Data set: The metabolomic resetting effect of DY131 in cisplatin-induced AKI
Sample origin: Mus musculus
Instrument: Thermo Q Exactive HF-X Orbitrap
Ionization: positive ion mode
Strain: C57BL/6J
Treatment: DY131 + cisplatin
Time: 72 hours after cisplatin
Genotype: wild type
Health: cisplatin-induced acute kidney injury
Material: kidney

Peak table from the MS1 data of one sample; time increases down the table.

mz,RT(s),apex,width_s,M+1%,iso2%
732.8,279,3.7e4,9,-,-
191.1,279,3.7e4,6,-,-
665.7,279,3.4e4,5,-,-
666.1,279,3.2e4,6,-,-
613.4,279,3.0e4,6,-,-
851.2,279,2.4e4,6,-,-
680.8,280,5.7e4,7,-,-
528.3,280,4.7e4,4,-,-
680.4,280,4.3e4,6,-,-
759.8,280,2.6e4,4,-,-
837.2,280,2.3e4,6,-,-
240.0,280,1.5e4,8,-,-
77.0,281,2.0e5,5,-,-
256.1,281,1.1e5,4,-,-
108.1,281,8.2e4,8,-,-
314.2,281,5.3e4,7,-,-
717.8,281,4.3e4,14,-,-
203.1,281,3.1e4,8,-,-
1033.6,281,2.5e4,6,-,-
710.1,282,1.2e5,5,-,-
695.1,282,9.5e4,7,-,-
358.2,282,7.5e4,5,-,-
154.0,282,5.9e4,14,-,-
201.0,282,5.2e4,17,-,-
139.1,282,3.2e4,5,-,-
776.1,282,3.1e4,6,-,-
739.5,283,2.4e5,5,-,-
724.4,283,2.1e5,5,-,-
768.1,283,2.0e5,12,-,-
739.1,283,1.9e5,7,-,-
724.8,283,1.5e5,6,-,-
739.8,283,1.4e5,5,-,-
709.8,283,1.2e5,9,-,-
623.3,283,5.2e4,7,-,-
645.3,283,5.1e4,6,-,-
621.3,283,4.8e4,6,-,-
80.0,283,4.6e4,6,-,-
826.5,284,3.8e5,10,-,-
754.1,284,2.5e5,5,-,-
753.8,284,2.3e5,6,-,-
769.1,284,2.2e5,6,-,-
754.5,284,2.0e5,6,-,-
226.2,284,1.5e5,14,-,-
264.1,284,1.1e5,5,-,-
402.2,284,8.0e4,4,-,-
657.4,284,7.4e4,5,-,-
657.7,284,6.3e4,7,-,-
304.0,284,6.2e4,3,-,-
318.1,284,6.1e4,3,-,-
634.9,284,5.9e4,6,-,-
646.4,284,5.8e4,6,-,-
254.1,284,4.5e4,5,-,-
315.1,284,4.0e4,6,-,-
797.1,285,3.4e5,17,-,-
768.8,285,3.2e5,6,-,-
107.0,285,2.2e5,6,-,-
131.1,285,2.0e5,6,-,-
149.1,285,1.7e5,6,-,-
190.1,285,1.5e5,5,-,-
172.1,285,1.4e5,5,-,-
534.3,285,1.4e5,4,-,-
490.3,285,1.4e5,4,-,-
91.1,285,1.2e5,6,-,-
446.3,285,1.1e5,5,-,-
96.0,285,7.1e4,38,-,-
624.1,285,6.6e4,7,-,-
656.9,285,6.2e4,7,-,-
624.4,285,5.4e4,9,-,-
289.1,285,5.2e4,4,-,-
219.1,285,3.9e4,7,-,-
825.8,285,3.8e5,14,56,-
798.2,285,3.0e5,5,-,-
155.0,285,2.9e5,4,-,-
813.2,285,2.5e5,4,-,-
783.8,285,2.2e5,5,-,-
163.1,285,1.9e5,7,-,-
782.8,285,1.8e5,12,-,-
798.5,285,1.8e5,6,-,-
622.4,285,1.2e5,4,-,-
578.3,285,1.1e5,5,-,-
900.2,285,9.2e4,5,-,-
645.9,285,7.6e4,6,54,-
388.0,285,5.2e4,6,-,-
840.5,286,3.7e5,11,51,-
827.5,286,3.3e5,4,-,-
812.2,286,2.2e5,10,-,-
885.2,286,2.0e5,13,-,-
146.1,286,1.8e5,4,-,-
229.2,286,1.4e5,6,-,-
666.4,286,1.0e5,3,-,-
668.4,286,7.6e4,6,-,-
712.2,286,6.7e4,4,-,-
841.2,287,3.8e5,11,74,-
855.2,287,3.1e5,8,43,-
589.2,287,2.6e5,4,-,-
870.2,287,2.6e5,9,61,-
870.5,287,2.4e5,10,-,-
842.5,287,2.0e5,3,-,-
140.0,287,1.6e5,6,-,-
855.5,288,3.6e5,15,53,-
855.8,288,3.0e5,12,84,-
869.9,288,2.7e5,7,43,-
899.2,288,1.5e5,6,-,-
914.2,288,1.3e5,6,-,-
899.5,292,1.6e5,16,-,-
928.9,293,1.6e5,11,-,-
257.1,295,4.1e5,4,-,-
199.0,296,2.9e5,18,-,-
247.2,296,1.8e5,8,-,-
276.2,298,2.1e5,4,-,-
271.1,299,1.8e5,6,-,-
342.2,299,1.2e5,3,-,-
255.1,299,1.1e5,6,-,-
83.1,299,8.6e4,6,-,-
293.1,299,6.0e4,8,-,-
98.0,299,4.3e4,6,-,-
228.1,300,1.1e5,6,-,-
934.2,300,6.9e4,6,-,-
331.1,300,4.6e4,6,-,-
186.1,301,8.2e4,5,-,-
933.5,301,7.2e4,9,-,-
307.0,301,5.0e4,15,-,-
117.1,302,2.9e5,6,-,-
202.1,302,2.0e5,12,-,-
933.9,302,6.4e4,9,-,-
918.5,302,4.7e4,6,-,-
146.0,302,4.7e4,14,-,-
177.1,302,3.7e4,5,-,-
172.1,302,3.6e4,12,-,-
223.1,303,1.3e5,24,-,-
239.1,303,1.0e5,5,-,-
237.1,303,9.6e4,7,-,-
948.2,303,6.2e4,10,-,-
781.8,303,6.0e4,9,-,-
991.9,303,6.0e4,11,-,-
770.9,303,5.0e4,9,-,-
149.1,303,2.7e4,10,-,-
234.1,304,1.5e5,3,-,-
200.1,304,1.2e5,4,-,-
104.4,304,9.8e4,5,-,-
963.2,304,6.3e4,14,-,-
977.9,304,6.0e4,7,-,-
904.2,304,5.3e4,7,-,-
947.9,304,4.8e4,4,-,-
112.1,305,3.3e5,19,-,-
216.1,305,7.8e4,6,-,-
977.6,305,7.3e4,7,-,-
201.0,305,7.2e4,19,-,-
992.6,305,6.7e4,9,-,-
256.1,305,5.5e4,7,-,-
144.1,305,4.4e4,9,-,-
793.3,305,2.9e4,7,-,-
83.1,306,1.4e5,10,-,-
226.2,306,9.1e4,17,-,-
992.9,306,5.9e4,6,-,-
977.2,306,5.5e4,8,-,-
962.6,306,4.8e4,7,-,-
962.9,306,4.2e4,11,-,-
1036.6,306,4.1e4,8,-,-
770.6,306,2.7e4,9,-,-
749.3,306,1.8e4,8,-,-
206.1,307,3.5e5,22,-,-
339.0,307,7.8e4,17,-,-
992.2,307,7.4e4,7,-,-
1021.9,307,6.8e4,6,-,-
1021.6,307,6.7e4,11,-,-
221.1,307,5.8e4,7,-,-
782.0,307,5.7e4,9,-,-
1007.3,307,5.5e4,9,84,-
1006.6,307,5.4e4,9,-,-
180.0,307,5.3e4,16,-,-
814.6,307,4.9e4,8,-,-
963.9,307,4.1e4,9,-,-
934.6,307,3.6e4,8,-,-
964.6,307,3.6e4,10,-,-
949.2,307,3.2e4,7,-,-
297.0,307,2.2e4,8,-,-
138.1,307,2.3e5,4,-,-
189.1,307,1.1e5,5,-,-
185.0,307,9.1e4,21,-,-
949.6,307,4.4e4,7,-,-
1022.3,307,3.9e4,12,-,-
760.5,307,3.6e4,5,-,-
229.1,307,3.2e4,9,-,-
268.1,307,2.8e4,6,-,-
245.1,307,2.5e4,4,-,-
269.1,307,2.4e4,8,-,-
284.1,307,2.4e4,4,-,-
885.5,307,2.1e4,8,-,-
111.1,308,3.6e5,13,-,-
139.0,308,1.7e5,20,-,-
100.1,308,8.3e4,20,-,-
1006.9,308,7.0e4,9,67,-
175.0,308,5.6e4,13,-,-
993.9,308,5.2e4,5,-,-
978.9,308,5.2e4,5,-,-
1036.3,308,4.2e4,8,102,-
194.2,308,2.9e4,7,-,-
249.1,308,2.7e4,7,-,-
215.1,309,1.7e5,4,-,-
